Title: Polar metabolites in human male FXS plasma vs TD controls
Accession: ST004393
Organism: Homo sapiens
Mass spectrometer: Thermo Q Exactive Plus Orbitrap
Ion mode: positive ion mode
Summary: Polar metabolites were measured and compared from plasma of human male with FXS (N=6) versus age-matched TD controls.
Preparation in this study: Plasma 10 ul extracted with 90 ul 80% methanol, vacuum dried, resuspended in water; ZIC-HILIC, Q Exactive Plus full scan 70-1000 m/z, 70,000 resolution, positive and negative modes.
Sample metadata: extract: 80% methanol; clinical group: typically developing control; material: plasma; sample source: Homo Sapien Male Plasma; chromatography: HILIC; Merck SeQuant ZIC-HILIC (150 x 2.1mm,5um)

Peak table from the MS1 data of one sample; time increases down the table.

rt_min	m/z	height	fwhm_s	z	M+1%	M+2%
7.27	230.140	1.3e5	74	-	-	-
7.27	241.154	1.1e5	36	-	-	-
7.27	148.060	1.0e5	9	-	-	-
7.29	112.076	4.6e5	13	-	-	-
7.29	208.144	2.3e5	75	-	-	-
7.29	156.102	1.7e5	11	-	-	-
7.29	403.009	1.5e5	10	-	-	-
7.29	255.154	9.0e4	10	-	-	-
7.29	137.107	6.9e4	24	-	-	-
7.29	140.107	6.6e4	9	-	-	-
7.29	148.116	6.3e4	9	-	-	-
7.32	263.123	5.1e5	14	-	-	-
7.32	195.106	2.8e5	37	-	-	-
7.32	428.275	2.0e5	16	-	-	-
7.32	197.089	1.6e5	14	-	-	-
7.32	316.190	1.5e5	16	-	-	-
7.32	124.897	1.2e5	10	-	-	-
7.32	89.108	9.4e4	14	-	-	-
7.32	196.060	8.9e4	7	-	-	-
7.32	140.126	8.2e4	31	-	-	-
7.32	129.139	7.5e4	10	-	-	-
7.32	210.133	6.0e4	10	-	-	-
7.34	284.196	2.0e5	16	-	-	-
7.34	302.087	1.2e5	10	-	-	-
7.34	119.083	8.7e4	37	-	-	-
7.34	187.144	7.6e4	26	-	-	-
7.34	259.050	7.4e4	10	-	-	-
7.34	198.112	5.9e4	20	-	-	-
7.34	388.341	5.3e4	13	-	-	-
7.36	259.092	3.3e5	10	-	-	-
7.36	118.082	1.3e5	14	-	-	-
7.36	126.895	1.1e5	13	-	-	-
7.36	220.133	7.1e4	26	-	-	-
7.36	119.060	7.0e4	27	-	-	-
7.36	87.056	6.9e4	27	-	-	-
7.36	234.133	6.5e4	9	-	-	-
7.36	230.102	5.6e4	7	-	-	-
7.36	250.987	4.8e4	17	-	-	-
7.39	150.077	2.0e5	17	-	-	-
7.39	118.091	1.3e5	10	-	-	-
7.39	222.116	1.3e5	47	-	-	-
7.39	300.165	1.2e5	11	-	-	-
7.39	132.149	8.2e4	7	-	-	-
7.41	168.076	5.0e5	10	-	-	-
7.41	185.056	2.5e5	9	-	-	-
7.41	127.050	1.2e5	23	-	-	-
7.41	333.168	1.1e5	17	-	-	-
7.41	288.101	8.0e4	6	-	-	-
7.41	167.093	6.0e4	16	-	-	-
7.41	163.098	4.9e4	11	-	-	-
7.44	138.055	1.0e5	38	-	-	-
7.44	257.074	7.5e4	19	-	-	-
7.44	205.097	6.3e4	31	-	-	-
7.44	117.066	6.1e4	21	-	-	-
7.46	239.139	4.5e5	31	1	17	-
7.46	262.128	3.4e5	11	-	-	-
7.46	214.098	2.7e5	21	-	-	-
7.46	332.982	2.1e5	20	-	-	-
7.46	204.086	1.3e5	44	-	-	-
7.46	299.002	1.2e5	31	-	-	-
7.46	348.070	1.2e5	10	-	-	-
7.46	198.080	1.2e5	23	-	-	-
7.46	200.007	7.8e4	10	-	-	-
7.46	270.148	6.5e4	11	-	-	-
7.48	446.053	2.1e5	9	-	-	-
7.48	213.094	2.0e5	19	-	-	-
7.48	236.089	1.4e5	13	-	-	-
7.48	717.059	1.3e5	10	-	-	-
7.48	119.049	1.1e5	26	-	-	-
7.48	383.217	8.0e4	27	-	-	-
7.48	114.078	7.9e4	24	-	-	-
7.48	287.043	7.1e4	6	-	-	-
7.48	141.006	6.2e4	7	-	-	-
7.48	116.090	5.0e4	16	-	-	-
7.51	217.081	4.1e5	11	-	-	-
7.51	338.049	2.7e5	9	-	-	-
7.51	212.103	2.4e5	13	-	-	-
7.51	340.047	2.3e5	9	-	-	-
7.51	713.065	2.2e5	9	-	-	-
7.51	198.010	2.2e5	19	-	-	-
7.51	189.087	2.2e5	14	-	-	-
7.51	711.068	1.8e5	9	-	-	-
7.51	499.056	1.8e5	9	-	-	-
7.51	444.056	1.7e5	9	-	-	-
7.51	715.063	1.7e5	11	-	-	-
7.51	497.059	1.7e5	7	-	-	-
7.51	177.043	1.4e5	6	-	-	-
7.51	501.053	1.3e5	9	-	-	-
7.51	336.052	1.3e5	9	-	-	-
7.51	448.050	1.3e5	7	-	-	-
7.51	129.055	1.2e5	11	-	-	-
7.51	158.981	1.1e5	17	-	-	-
7.51	179.040	1.1e5	9	-	-	-
7.51	285.046	1.1e5	6	-	-	-
7.51	336.977	1.1e5	20	-	-	-
7.51	393.050	9.3e4	6	-	-	-
7.51	503.050	7.8e4	6	-	-	-
7.51	442.059	7.3e4	7	-	-	-
7.51	182.033	7.2e4	23	-	-	-
7.51	89.071	6.4e4	26	-	-	-
7.53	160.060	3.6e5	13	-	-	-
7.53	156.984	3.4e5	19	-	-	-
7.53	183.086	1.6e5	7	-	-	-
7.53	165.076	1.4e5	6	-	-	-
7.53	709.071	1.1e5	7	-	-	-
7.53	147.065	1.0e5	7	-	-	-
7.53	223.074	9.2e4	17	-	-	-
7.53	304.086	8.7e4	6	-	-	-
7.53	365.206	8.6e4	16	-	-	-
7.53	179.081	8.1e4	30	-	-	-
7.53	242.113	6.4e4	14	-	-	-
7.55	334.979	1.8e5	20	-	-	-
7.55	164.092	1.6e5	21	-	-	-
7.55	130.050	1.6e5	23	-	-	-
7.55	168.065	1.2e5	33	-	-	-
7.55	235.082	1.2e5	13	-	-	-
7.55	147.076	1.1e5	24	-	-	-
7.55	212.108	1.0e5	20	-	-	-
7.55	215.102	9.1e4	26	-	-	-
7.55	158.117	8.7e4	27	-	-	-
7.55	198.097	7.6e4	10	-	-	-
7.55	228.123	4.7e4	11	-	-	-
7.58	134.081	4.2e5	17	-	-	-
7.58	137.046	2.9e5	29	-	-	-
7.58	282.118	2.9e5	13	-	-	-
7.58	212.086	2.8e5	17	-	-	-
7.58	118.083	1.7e5	14	-	-	-
7.58	185.092	1.6e5	68	-	-	-
7.58	118.090	1.4e5	21	-	-	-
7.58	80.948	1.3e5	26	-	-	-
7.58	274.091	1.2e5	16	-	-	-
7.58	234.097	1.1e5	13	-	-	-
7.58	152.056	1.1e5	30	-	-	-
7.58	167.118	9.3e4	37	-	-	-
7.58	479.191	8.1e4	17	-	-	-
7.60	252.107	4.1e5	10	-	-	-
7.60	176.128	3.1e5	11	-	-	-
7.60	192.113	2.6e5	56	-	-	-
7.60	150.077	2.4e5	23	-	-	-
7.60	205.118	2.1e5	13	-	-	-
7.60	137.059	1.9e5	38	-	-	-
7.60	248.112	1.6e5	11	-	-	-
7.60	204.123	1.6e5	29	-	-	-
7.60	212.118	1.5e5	40	-	-	-
7.60	269.100	1.4e5	57	-	-	-
7.60	277.199	1.3e5	29	-	-	-
7.60	112.051	1.3e5	44	-	-	-
7.60	163.086	1.1e5	41	-	-	-
7.60	171.076	1.0e5	29	-	-	-
7.60	257.061	9.6e4	19	-	-	-
7.60	170.081	9.5e4	33	-	-	-
7.60	128.082	9.0e4	37	-	-	-
7.60	172.096	8.9e4	36	-	-	-
7.60	154.050	8.4e4	19	-	-	-
7.60	213.159	8.3e4	27	-	-	-
7.60	183.076	7.6e4	16	-	-	-
7.60	153.122	7.6e4	16	-	-	-
7.60	161.096	7.3e4	24	-	-	-
7.60	178.072	5.8e4	16	-	-	-
7.60	147.149	5.8e4	14	-	-	-
7.60	147.092	5.7e4	7	-	-	-
7.60	261.087	5.6e4	11	-	-	-
7.63	109.076	2.8e5	68	-	-	-
7.63	201.123	2.2e5	63	-	-	-
7.63	182.129	1.9e5	31	-	-	-
7.63	141.066	1.9e5	53	-	-	-
7.63	169.097	1.9e5	83	-	-	-
7.63	195.121	1.8e5	57	-	-	-
7.63	118.082	1.6e5	16	-	-	-
7.63	167.081	1.5e5	71	-	-	-
7.63	222.112	1.5e5	38	-	-	-
7.63	191.081	1.2e5	54	-	-	-
7.63	209.092	1.1e5	31	-	-	-
7.63	164.128	8.7e4	16	-	-	-
7.63	318.987	8.4e4	26	-	-	-
7.63	208.133	8.1e4	33	-	-	-
7.63	150.112	7.8e4	30	-	-	-
7.63	196.108	7.8e4	10	-	-	-
7.63	313.175	7.2e4	23	-	-	-
7.63	126.066	6.9e4	11	-	-	-
7.63	198.076	6.7e4	20	-	-	-
7.63	71.061	5.9e4	26	-	-	-
7.63	82.945	5.5e4	9	-	-	-
7.65	310.114	1.1e5	31	-	-	-
7.65	186.160	9.2e4	36	-	-	-
7.65	185.165	8.7e4	29	-	-	-
7.65	249.144	8.6e4	27	-	-	-
7.65	135.092	8.3e4	30	-	-	-
7.65	234.133	7.1e4	7	-	-	-
7.67	100.076	3.3e5	21	-	-	-
7.67	101.108	2.4e5	51	-	-	-
7.67	351.158	2.2e5	13	-	-	-
7.67	297.005	1.8e5	33	-	-	-
7.67	416.373	1.4e5	14	-	-	-
7.67	247.140	1.3e5	11	-	-	-
7.67	177.087	1.1e5	10	-	-	-
7.67	296.020	8.7e4	9	-	-	-
7.67	121.076	8.6e4	41	-	-	-
7.67	141.051	7.4e4	19	-	-	-
7.67	126.091	6.0e4	16	-	-	-
